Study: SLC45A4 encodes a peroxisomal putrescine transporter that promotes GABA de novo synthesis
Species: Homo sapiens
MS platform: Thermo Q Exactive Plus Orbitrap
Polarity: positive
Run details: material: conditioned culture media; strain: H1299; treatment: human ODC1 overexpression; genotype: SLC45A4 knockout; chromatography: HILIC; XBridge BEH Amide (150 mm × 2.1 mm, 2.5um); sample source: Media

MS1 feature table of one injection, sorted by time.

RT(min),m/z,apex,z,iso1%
1.62,583.933,9.2e4,1,47
1.62,631.964,8.1e4,-,-
1.62,630.935,8.1e4,-,-
1.62,594.940,6.4e4,-,-
1.62,296.171,4.7e4,-,-
1.62,668.822,1.9e5,1,29
1.62,612.960,1.4e5,-,-
1.62,930.709,7.1e4,-,-
1.62,345.931,6.5e4,-,-
1.63,685.849,1.8e5,1,26
1.63,636.909,6.9e4,-,-
1.63,385.278,5.4e4,-,-
1.63,666.827,5.2e4,-,-
1.63,399.178,4.9e4,-,-
1.64,312.166,5.5e4,-,-
1.64,472.276,5.4e4,-,-
1.64,203.934,8.5e4,-,-
1.66,186.994,4.7e4,-,-
1.67,247.885,4.5e4,-,-
1.67,218.108,4.5e4,-,-
1.68,335.182,7.5e4,-,-
1.71,228.019,6.2e4,-,-
1.71,304.903,6.0e4,-,-
1.71,479.863,5.6e4,-,-
1.71,571.500,5.1e4,-,-
1.72,574.938,2.1e5,-,-
1.72,526.911,8.6e4,-,-
1.72,551.918,7.6e4,-,-
1.73,401.208,1.8e5,-,-
1.73,596.916,9.1e4,-,-
1.73,581.916,8.6e4,-,-
1.73,635.856,6.9e4,-,-
1.73,541.893,5.9e4,-,-
1.73,589.893,5.2e4,-,-
1.73,574.913,2.1e5,1,27
1.73,600.923,1.3e5,-,-
1.73,74.061,8.1e4,-,-
1.73,582.899,7.6e4,-,-
1.73,529.922,6.6e4,-,-
1.73,666.826,5.1e4,-,-
1.73,342.239,5.1e4,-,-
1.74,536.886,3.0e5,-,-
1.74,512.896,2.2e5,1,18
1.74,617.887,2.1e5,-,-
1.74,668.822,2.0e5,1,25
1.74,591.888,2.0e5,1,26
1.74,577.872,2.0e5,-,-
1.74,556.886,1.9e5,-,-
1.74,495.869,1.8e5,-,-
1.74,610.931,1.7e5,-,-
1.74,586.932,1.7e5,-,-
1.74,509.884,1.6e5,-,-
1.74,591.938,1.5e5,-,-
1.74,533.888,1.4e5,-,-
1.74,616.917,1.0e5,-,-
1.74,523.863,8.0e4,-,-
1.74,250.058,4.7e4,-,-
1.74,205.144,5.0e4,-,-
1.77,258.030,6.2e4,-,-
1.80,512.896,2.2e5,-,-
1.80,495.869,1.9e5,-,-
1.80,556.886,1.6e5,-,-
1.80,657.945,1.6e5,-,-
1.80,600.923,1.3e5,-,-
1.80,596.916,1.3e5,-,-
1.80,599.915,1.2e5,-,-
1.80,533.888,1.1e5,-,-
1.80,564.890,1.1e5,-,-
1.80,583.896,1.0e5,-,-
1.80,476.866,6.4e4,-,-
1.80,529.922,5.9e4,-,-
1.80,402.211,4.7e4,-,-
1.80,550.629,5.2e4,-,-
1.80,296.207,4.8e4,-,-
1.81,230.989,9.6e4,-,-
1.81,399.178,5.3e4,-,-
1.82,299.110,1.3e5,-,-
1.82,269.016,1.2e5,-,-
1.84,182.978,1.7e5,-,-
1.84,264.061,1.2e5,-,-
1.84,233.005,4.7e4,-,-
1.86,247.034,1.4e5,-,-
1.87,261.110,1.9e5,-,-
1.87,254.005,1.5e5,-,-
1.87,232.023,9.6e4,-,-
1.87,393.298,4.6e4,-,-
1.88,239.089,6.7e4,-,-
1.88,366.140,5.4e4,-,-
1.89,115.076,5.8e4,-,-
1.90,249.050,2.2e5,-,-
1.90,242.100,5.7e4,-,-
1.90,217.107,7.8e4,-,-
1.91,120.056,4.7e4,-,-
1.92,199.073,7.3e4,-,-
1.93,337.105,2.2e5,-,-
1.93,101.060,6.4e4,-,-
1.93,222.149,5.1e4,-,-
1.93,183.077,4.6e4,-,-
1.93,203.092,8.7e4,-,-
1.93,324.275,6.0e4,-,-
1.93,226.056,4.9e4,-,-
1.94,385.091,2.7e5,1,18
1.94,287.100,1.4e5,-,-
1.94,310.222,1.1e5,-,-
1.94,284.186,9.0e4,-,-
1.94,350.327,8.0e4,-,-
1.94,270.074,7.9e4,-,-
1.94,252.189,7.0e4,-,-
1.94,295.158,6.6e4,-,-
1.94,370.244,6.6e4,-,-
1.94,392.265,6.2e4,-,-
1.94,204.102,6.1e4,-,-
1.94,316.321,5.7e4,-,-
1.94,220.118,5.6e4,-,-
1.94,237.170,5.5e4,-,-
1.94,291.253,5.4e4,-,-
1.94,403.233,4.9e4,-,-
1.94,526.432,4.7e4,-,-
1.94,402.117,1.5e5,-,-
1.94,325.197,1.4e5,-,-
1.94,368.425,1.4e5,-,-
1.94,388.342,1.3e5,-,-
1.94,309.227,1.1e5,-,-
1.94,259.105,1.1e5,-,-
1.94,117.091,9.9e4,-,-
1.94,438.379,9.6e4,-,-
1.94,304.300,9.5e4,-,-
1.94,242.284,9.4e4,-,-
1.94,279.074,9.4e4,-,-
1.94,164.079,8.2e4,-,-
1.94,400.254,6.4e4,-,-
1.94,293.196,6.2e4,-,-
1.94,312.363,5.9e4,-,-
1.94,386.074,5.8e4,-,-
1.94,267.172,5.5e4,-,-
1.94,325.212,5.2e4,-,-
1.94,301.056,5.1e4,-,-
1.95,284.331,1.8e5,-,-
1.95,296.101,1.7e5,-,-
1.95,326.254,1.2e5,-,-
1.95,333.153,9.8e4,-,-
1.95,369.224,9.1e4,-,-
1.95,224.186,8.4e4,-,-
1.95,372.244,8.3e4,-,-
1.95,394.353,8.2e4,-,-
1.95,264.144,8.0e4,-,-
1.95,482.406,7.5e4,-,-
1.95,301.213,7.3e4,-,-
1.95,210.041,7.0e4,-,-
1.95,488.395,6.8e4,-,-
1.95,210.185,6.3e4,-,-
1.95,368.265,6.1e4,-,-
1.95,252.181,5.9e4,-,-
1.95,302.197,5.7e4,-,-
1.95,268.212,5.5e4,-,-
1.95,266.079,5.5e4,-,-
1.95,207.124,5.1e4,-,-
1.95,414.270,5.0e4,-,-
1.95,250.180,4.9e4,-,-
1.95,457.276,4.8e4,-,-
1.95,264.254,4.8e4,-,-
1.95,191.128,4.8e4,-,-
1.95,164.107,4.7e4,-,-
1.95,468.390,4.7e4,-,-
1.95,406.280,2.2e5,1,25
1.95,308.280,1.7e5,-,-
1.95,281.171,1.6e5,-,-
1.95,270.279,8.5e4,-,-
1.95,403.101,7.6e4,-,-
1.95,130.061,6.2e4,-,-
1.95,338.108,5.9e4,-,-
1.95,408.369,5.3e4,-,-
1.95,207.149,5.0e4,-,-
1.95,424.364,4.9e4,-,-
1.95,278.212,4.9e4,-,-
1.95,183.102,4.6e4,-,-
1.95,452.395,4.6e4,-,-
1.95,368.064,4.6e4,-,-
1.96,304.285,2.0e5,-,-
1.96,259.154,1.8e5,-,-
1.96,131.118,1.2e5,-,-
1.96,194.154,1.1e5,-,-
1.96,237.144,1.1e5,-,-
1.96,243.064,9.5e4,-,-
1.96,185.081,8.4e4,-,-
1.96,238.180,8.0e4,-,-
1.96,161.046,7.3e4,-,-
1.96,140.046,6.3e4,-,-
1.96,138.066,6.0e4,-,-
1.96,275.278,5.8e4,-,-
1.96,181.134,5.7e4,-,-
1.96,123.081,5.4e4,-,-
1.96,182.139,5.2e4,-,-
1.96,266.160,4.7e4,-,-
1.96,284.295,4.7e4,-,-
1.96,186.113,4.6e4,-,-
1.96,228.071,4.5e4,-,-
1.97,148.097,2.0e5,-,-
1.97,214.253,1.6e5,-,-
1.97,166.098,9.2e4,-,-
1.97,322.186,9.0e4,-,-
1.97,198.149,7.1e4,-,-
1.97,82.053,6.7e4,-,-
1.97,240.196,5.8e4,-,-
1.97,237.159,5.8e4,-,-
1.97,86.061,5.5e4,-,-
1.97,160.062,2.8e5,-,-
1.97,206.067,1.1e5,-,-
1.97,327.142,9.4e4,-,-
1.97,198.186,8.4e4,-,-
1.97,272.295,8.0e4,-,-
1.97,110.061,7.8e4,-,-
1.97,175.108,6.4e4,-,-
1.97,241.095,5.8e4,-,-
1.97,180.982,5.8e4,-,-
1.98,226.034,1.3e5,-,-
1.98,246.243,1.2e5,-,-
1.98,129.019,6.3e4,-,-
1.98,238.165,5.5e4,-,-
1.98,204.052,3.0e5,-,-
1.98,207.018,2.2e5,-,-
1.98,103.087,1.6e5,-,-
1.98,221.079,1.2e5,-,-
1.98,192.123,1.2e5,-,-
1.98,170.118,1.1e5,-,-
1.98,223.154,1.1e5,-,-
1.98,209.013,9.2e4,-,-
1.98,282.191,8.1e4,-,-
1.98,179.128,7.3e4,-,-
1.98,302.090,6.7e4,-,-
1.98,289.162,6.4e4,-,-
1.98,211.181,6.3e4,-,-
1.98,244.227,6.2e4,-,-
1.99,152.107,2.0e5,-,-
1.99,219.175,1.9e5,-,-
1.99,209.103,1.9e5,-,-
1.99,504.338,1.8e5,-,-
1.99,290.269,1.8e5,-,-
1.99,395.239,1.8e5,-,-
1.99,158.191,1.8e5,-,-
1.99,237.196,1.6e5,-,-
1.99,267.180,1.5e5,-,-
1.99,230.140,1.5e5,-,-
1.99,675.440,1.5e5,2,73
1.99,178.986,1.5e5,-,-
1.99,272.259,1.4e5,-,-
1.99,182.118,1.3e5,-,-
1.99,294.207,1.3e5,-,-
1.99,760.586,1.2e5,1,46
1.99,328.212,1.0e5,-,-
1.99,168.102,1.0e5,-,-
1.99,355.233,1.0e5,-,-
1.99,167.118,9.3e4,-,-
1.99,439.266,9.0e4,-,-
1.99,544.340,9.0e4,-,-
1.99,372.259,8.9e4,-,-
1.99,807.519,8.7e4,-,-
1.99,253.128,8.6e4,-,-
1.99,176.071,8.2e4,-,-
1.99,740.465,7.6e4,-,-
1.99,413.250,7.6e4,-,-
1.99,258.279,7.5e4,-,-
1.99,179.118,7.5e4,-,-
1.99,153.103,7.3e4,-,-
1.99,209.129,7.0e4,-,-
1.99,241.116,6.8e4,-,-
1.99,172.097,6.4e4,-,-
1.99,333.188,6.1e4,-,-
1.99,177.112,5.9e4,-,-
1.99,168.138,5.8e4,-,-
1.99,251.176,5.6e4,-,-
1.99,236.165,5.4e4,-,-
1.99,173.129,4.9e4,-,-
1.99,226.165,4.8e4,-,-
1.99,138.092,2.8e5,-,-
1.99,522.356,2.6e5,1,30
1.99,351.213,2.5e5,-,-
1.99,160.043,2.1e5,-,-
1.99,297.218,2.0e5,-,-
1.99,719.467,1.8e5,2,79
1.99,703.575,1.8e5,1,46
1.99,592.391,1.7e5,-,-
1.99,139.123,1.7e5,-,-
1.99,231.084,1.7e5,-,-
1.99,697.454,1.6e5,2,72
1.99,437.291,1.6e5,2,32
1.99,416.286,1.5e5,-,-
1.99,349.122,1.5e5,-,-
1.99,186.222,1.5e5,-,-
1.99,226.129,1.4e5,-,-
1.99,155.118,1.3e5,-,-
1.99,393.265,1.3e5,-,-
1.99,459.304,1.2e5,2,56
1.99,785.506,1.2e5,2,69
1.99,368.255,1.2e5,-,-
1.99,680.444,1.1e5,-,-
1.99,214.984,1.0e5,-,-
1.99,481.317,1.0e5,-,-
1.99,200.237,1.0e5,-,-
1.99,124.076,9.8e4,-,-
1.99,326.196,9.8e4,-,-
1.99,144.175,9.3e4,-,-
1.99,172.058,8.9e4,-,-
1.99,724.469,8.7e4,-,-
1.99,631.414,8.5e4,2,71
1.99,299.149,8.4e4,-,-
1.99,227.176,8.2e4,-,-
1.99,112.113,7.3e4,-,-
1.99,340.197,7.2e4,-,-
1.99,316.176,7.2e4,-,-
1.99,146.060,7.1e4,-,-
1.99,209.139,6.8e4,-,-
1.99,126.092,5.9e4,-,-
1.99,200.968,5.9e4,-,-
1.99,252.207,5.8e4,-,-
1.99,225.196,5.3e4,-,-
1.99,302.269,5.0e4,-,-
2.00,230.248,3.1e5,-,-
2.00,314.181,2.9e5,-,-
2.00,652.412,2.8e5,-,-
2.00,399.250,2.5e5,2,41
2.00,200.201,2.5e5,-,-
2.00,270.155,2.4e5,-,-
2.00,472.276,2.4e5,1,27
2.00,358.208,2.4e5,-,-
2.00,692.407,2.3e5,1,31
2.00,335.106,2.3e5,-,-
2.00,377.234,1.8e5,2,37
2.00,460.312,1.8e5,-,-
2.00,421.260,1.8e5,2,55
2.00,402.234,1.8e5,-,-
2.00,548.365,1.7e5,-,-
2.00,415.278,1.5e5,-,-
2.00,443.273,1.5e5,2,42
2.00,401.262,1.5e5,-,-
2.00,182.081,1.5e5,-,-
2.00,741.480,1.4e5,2,82
2.00,207.144,1.3e5,-,-
2.00,357.236,1.3e5,-,-
2.00,763.493,1.2e5,2,94
2.00,296.171,1.2e5,-,-
2.00,157.170,1.2e5,-,-
2.00,133.086,1.2e5,-,-
2.00,191.092,1.1e5,-,-
2.00,240.181,1.1e5,-,-
2.00,446.260,1.1e5,-,-
2.00,321.131,1.1e5,-,-
2.00,653.425,1.0e5,2,97
2.00,243.003,9.8e4,-,-
2.00,291.117,9.5e4,-,-
2.00,263.121,8.5e4,-,-
2.00,357.088,7.6e4,-,-
2.00,319.137,7.4e4,-,-
2.00,494.325,7.2e4,-,-
2.00,253.191,7.1e4,-,-
2.00,490.286,7.0e4,-,-
2.00,141.102,6.9e4,-,-
2.00,282.207,6.9e4,-,-
2.00,185.129,6.8e4,-,-
2.00,155.154,6.2e4,-,-
2.00,829.532,6.0e4,-,-
2.00,139.087,6.0e4,-,-
2.00,172.170,5.5e4,-,-
2.00,516.302,3.0e5,1,25
2.00,696.438,1.6e5,-,-
2.00,736.433,1.5e5,-,-
2.00,636.417,1.4e5,-,-
2.00,150.055,1.4e5,-,-
2.00,174.149,1.3e5,-,-
2.00,225.030,1.2e5,-,-
2.00,201.196,1.1e5,-,-
2.00,126.067,1.1e5,-,-
2.00,257.100,1.0e5,-,-
2.00,308.185,9.5e4,-,-
2.00,780.459,8.6e4,-,-
2.00,182.191,8.0e4,-,-
2.00,465.286,8.0e4,-,-
2.00,503.330,7.8e4,-,-
2.00,332.183,7.4e4,-,-
2.00,347.083,6.8e4,-,-
2.00,156.102,6.2e4,-,-
2.00,808.021,5.5e4,-,-
2.01,428.250,1.6e5,-,-
2.01,107.967,1.5e5,-,-
2.01,201.976,1.4e5,-,-
2.01,275.110,1.3e5,-,-
2.01,84.056,1.1e5,-,-
2.01,327.201,1.0e5,-,-
2.01,235.118,9.3e4,-,-
2.01,185.165,8.9e4,-,-
2.01,203.971,6.3e4,-,-
2.01,742.483,6.2e4,-,-
2.02,261.131,2.6e5,-,-
2.02,305.158,1.2e5,-,-
2.02,184.003,1.2e5,-,-
2.02,384.223,1.1e5,-,-
2.02,423.274,9.0e4,-,-
2.02,355.221,6.5e4,-,-
2.02,353.091,4.6e4,-,-
2.02,253.175,4.7e4,-,-
